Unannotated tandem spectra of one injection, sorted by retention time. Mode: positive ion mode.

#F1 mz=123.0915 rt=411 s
vs (> 50 %): 79.0177
s (20–50 %): 56.9649	88.0229	123.0914	70.0125
w (≤ 5 %): 61.0073

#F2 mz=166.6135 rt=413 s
vs (> 50 %): 84.9596	138.0806
m (5–20 %): 102.9701	125.9861	134.0963
w (≤ 5 %): 143.9968	120.0805	124.0868

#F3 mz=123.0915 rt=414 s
vs (> 50 %): 79.0177
s (20–50 %): 56.9649	88.0230	123.0914	70.0125
w (≤ 5 %): 61.0073

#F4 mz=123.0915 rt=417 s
vs (> 50 %): 79.0177
s (20–50 %): 56.9649	123.0914	88.0230	70.0125
w (≤ 5 %): 61.0073

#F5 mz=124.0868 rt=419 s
vs (> 50 %): 124.0869
s (20–50 %): 81.0142
m (5–20 %): 90.0195	60.9578	72.0089
w (≤ 5 %): 80.0158	89.0209	83.0603	58.9609	71.0106	107.0606	88.0231	96.0443	79.0178	56.9649

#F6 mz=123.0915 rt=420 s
vs (> 50 %): 79.0177
s (20–50 %): 56.9649	88.0230	123.0914	70.0125
w (≤ 5 %): 61.0072

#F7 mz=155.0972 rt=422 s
vs (> 50 %): 136.0804	135.0741
m (5–20 %): 137.0867	108.0855	107.0792	113.9635	155.0972
w (≤ 5 %): 131.9741	72.9372	109.0918

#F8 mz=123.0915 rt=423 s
vs (> 50 %): 79.0177
s (20–50 %): 56.9650	88.0230	123.0915	70.0125
w (≤ 5 %): 61.0072

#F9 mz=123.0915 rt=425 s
vs (> 50 %): 79.0177
s (20–50 %): 56.9649	123.0914	88.0230	70.0125

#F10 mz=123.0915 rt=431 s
vs (> 50 %): 79.0177
s (20–50 %): 56.9649	123.0914	88.0230	70.0125
w (≤ 5 %): 61.0072

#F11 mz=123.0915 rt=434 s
vs (> 50 %): 79.0177
s (20–50 %): 123.0914	56.9649	88.0230	70.0125

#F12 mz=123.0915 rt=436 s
vs (> 50 %): 79.0177
s (20–50 %): 56.9649	123.0914	88.0230	70.0125
w (≤ 5 %): 61.0072

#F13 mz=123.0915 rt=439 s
vs (> 50 %): 79.0177
s (20–50 %): 123.0914	56.9649	88.0230	70.0125
w (≤ 5 %): 61.0072

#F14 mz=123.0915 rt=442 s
vs (> 50 %): 79.0177
s (20–50 %): 123.0915	56.9650	88.0230	70.0125
w (≤ 5 %): 61.0073

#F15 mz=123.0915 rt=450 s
vs (> 50 %): 79.0177
s (20–50 %): 123.0914	56.9649	88.0229	70.0125

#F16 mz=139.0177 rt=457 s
vs (> 50 %): 56.9650
m (5–20 %): 111.0439	97.9912
w (≤ 5 %): 122.0681	98.0593

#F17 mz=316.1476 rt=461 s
vs (> 50 %): 179.0637	178.0575
s (20–50 %): 121.0646
m (5–20 %): 122.0708	177.0513	316.1476	148.0469	149.0533
w (≤ 5 %): 167.0638	166.0574	196.0905	123.0770

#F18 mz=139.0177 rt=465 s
vs (> 50 %): 56.9650
m (5–20 %): 111.0439	97.9912
w (≤ 5 %): 104.0359	98.0602	122.0678

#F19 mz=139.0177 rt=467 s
vs (> 50 %): 56.9650
m (5–20 %): 97.9912	111.0439
w (≤ 5 %): 95.0307	98.0599	122.0679	93.0330	121.1293	94.0647

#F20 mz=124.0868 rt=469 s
vs (> 50 %): 124.0869
s (20–50 %): 81.0142
m (5–20 %): 90.0195	60.9578
w (≤ 5 %): 72.0090	80.0157	83.0601	89.0211	58.9609	56.9649	79.0179	107.0603	88.0230	96.0443

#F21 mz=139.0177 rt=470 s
vs (> 50 %): 56.9650
m (5–20 %): 111.0442	97.9913	122.0679
w (≤ 5 %): 95.0314	80.9479	116.0014

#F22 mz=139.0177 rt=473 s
vs (> 50 %): 56.9650
m (5–20 %): 111.0440	97.9913
w (≤ 5 %): 122.0680	80.9478	121.0393	83.0491	121.0767	74.9750	97.0655	100.8955	95.0310

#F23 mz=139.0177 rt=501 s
vs (> 50 %): 56.9650
m (5–20 %): 111.0440	97.9911
w (≤ 5 %): 95.0306	93.0330	80.9476

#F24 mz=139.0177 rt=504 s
vs (> 50 %): 56.9650
m (5–20 %): 111.0439	97.9913
w (≤ 5 %): 95.0308	121.0759	116.0016	80.9477	117.8858

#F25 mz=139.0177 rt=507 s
vs (> 50 %): 56.9649
m (5–20 %): 111.0441	97.9910
w (≤ 5 %): 121.0395	80.9478	122.0680	95.0307	94.0648	113.9644

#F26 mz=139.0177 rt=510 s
vs (> 50 %): 56.9649
m (5–20 %): 111.0438	97.9912	122.0680
w (≤ 5 %): 80.9477	98.0599	95.0308	93.0333	93.0696	118.0480

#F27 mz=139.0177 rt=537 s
vs (> 50 %): 56.9650
m (5–20 %): 111.0437	97.9912	95.0310	122.0680
w (≤ 5 %): 80.9478	93.0336	97.0761	98.0601	111.9940	121.0388	65.0384

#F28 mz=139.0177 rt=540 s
vs (> 50 %): 56.9650
m (5–20 %): 111.0439
w (≤ 5 %): 97.9913	93.0697	122.0681	80.9480	78.0372	98.8934

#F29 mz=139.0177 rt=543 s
vs (> 50 %): 56.9650
m (5–20 %): 111.0440	97.9915	122.0681
w (≤ 5 %): 98.0601	80.9477	95.0311	93.0335	94.0653	99.9126	121.0401

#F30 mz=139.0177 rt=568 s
vs (> 50 %): 56.9650
s (20–50 %): 111.0440
m (5–20 %): 97.9914	122.0680
w (≤ 5 %): 121.0393	80.9478	110.9854	98.0603	98.0714	65.0388	95.0310	57.0449

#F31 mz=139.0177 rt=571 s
vs (> 50 %): 56.9650
s (20–50 %): 111.0441
m (5–20 %): 122.0684	97.9913	121.0394
w (≤ 5 %): 121.0759	83.0490	93.0696	98.0600	68.9131	65.0385

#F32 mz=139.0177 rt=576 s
vs (> 50 %): 56.9650
m (5–20 %): 111.0439	95.0310	97.9914
w (≤ 5 %): 79.0539	122.0682	121.0393	98.0315	111.0553	98.0601	67.0614

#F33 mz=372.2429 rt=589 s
vs (> 50 %): 372.2427	269.2663
m (5–20 %): 268.2629
w (≤ 5 %): 356.2124

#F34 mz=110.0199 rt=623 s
vs (> 50 %): 87.0039
m (5–20 %): 77.9986	96.0092
w (≤ 5 %): 72.9370	90.9476	110.0199

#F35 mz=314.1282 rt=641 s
vs (> 50 %): 239.0810
s (20–50 %): 314.1281
m (5–20 %): 221.0705	195.0914	296.1176
w (≤ 5 %): 120.0442

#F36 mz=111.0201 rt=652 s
vs (> 50 %): 87.0040	70.0652	88.0038
s (20–50 %): 97.0096

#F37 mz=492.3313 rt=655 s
vs (> 50 %): 355.2263	327.2313
m (5–20 %): 337.2159	187.1119	309.2218	273.1478	281.2258	173.1323
w (≤ 5 %): 285.1490	97.1011	255.2102	283.2420	123.1170	105.0697	259.1316

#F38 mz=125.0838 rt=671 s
vs (> 50 %): 125.0824
m (5–20 %): 84.0443	84.0556	83.0602	84.0638

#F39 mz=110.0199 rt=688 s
vs (> 50 %): 87.0039
m (5–20 %): 77.9986	96.0091	69.0447
w (≤ 5 %): 90.9475	72.9370	110.0199

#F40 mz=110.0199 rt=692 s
vs (> 50 %): 87.0039
m (5–20 %): 77.9986	96.0092	69.0447
w (≤ 5 %): 72.9370	90.9475

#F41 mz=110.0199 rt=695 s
vs (> 50 %): 87.0039
m (5–20 %): 77.9987	96.0092	69.0447
w (≤ 5 %): 72.9370

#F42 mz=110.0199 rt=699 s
vs (> 50 %): 87.0040
m (5–20 %): 77.9987	96.0092	69.0447
w (≤ 5 %): 72.9370	110.0199	90.9476

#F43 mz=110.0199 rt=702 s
vs (> 50 %): 87.0039
m (5–20 %): 77.9986	96.0092	69.0447
w (≤ 5 %): 72.9371

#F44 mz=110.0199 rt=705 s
vs (> 50 %): 87.0039
m (5–20 %): 77.9987	96.0092	69.0447
w (≤ 5 %): 110.0200	72.9370	93.0446	90.9476

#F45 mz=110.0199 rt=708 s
vs (> 50 %): 87.0039
m (5–20 %): 77.9986	96.0092	69.0447
w (≤ 5 %): 90.9474	72.9371	110.0200

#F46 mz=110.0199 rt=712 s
vs (> 50 %): 87.0039
m (5–20 %): 77.9986	96.0092	69.0447
w (≤ 5 %): 110.0199	90.9475	72.9370

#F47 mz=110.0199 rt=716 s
vs (> 50 %): 87.0039
m (5–20 %): 77.9986	96.0091	69.0447
w (≤ 5 %): 110.0198	90.9474	72.9371

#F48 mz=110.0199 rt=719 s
vs (> 50 %): 87.0039
m (5–20 %): 77.9986	96.0092	69.0448
w (≤ 5 %): 110.0199	72.9370	90.9475

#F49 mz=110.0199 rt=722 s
vs (> 50 %): 87.0039
m (5–20 %): 77.9987	69.0448	96.0092
w (≤ 5 %): 90.9474	93.0446	110.0200	72.9370

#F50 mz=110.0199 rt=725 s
vs (> 50 %): 87.0039
m (5–20 %): 77.9987	96.0091	69.0448
w (≤ 5 %): 110.0198	90.9475

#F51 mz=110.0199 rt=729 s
vs (> 50 %): 87.0039
m (5–20 %): 77.9986	69.0447	96.0092
w (≤ 5 %): 110.0200	72.9370	90.9476

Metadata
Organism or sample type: Nicotiana benthamiana
Instrument: Q Exactive
Study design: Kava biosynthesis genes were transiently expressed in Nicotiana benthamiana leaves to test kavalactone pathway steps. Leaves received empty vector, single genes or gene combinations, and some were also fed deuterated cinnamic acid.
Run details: genotype: transient expression of PmSPS1, KOMT1 and CYP719A26; treatment: fed cinnamic acid-d6
Title: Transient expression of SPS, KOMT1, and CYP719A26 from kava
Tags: PmCYP719A26, kava
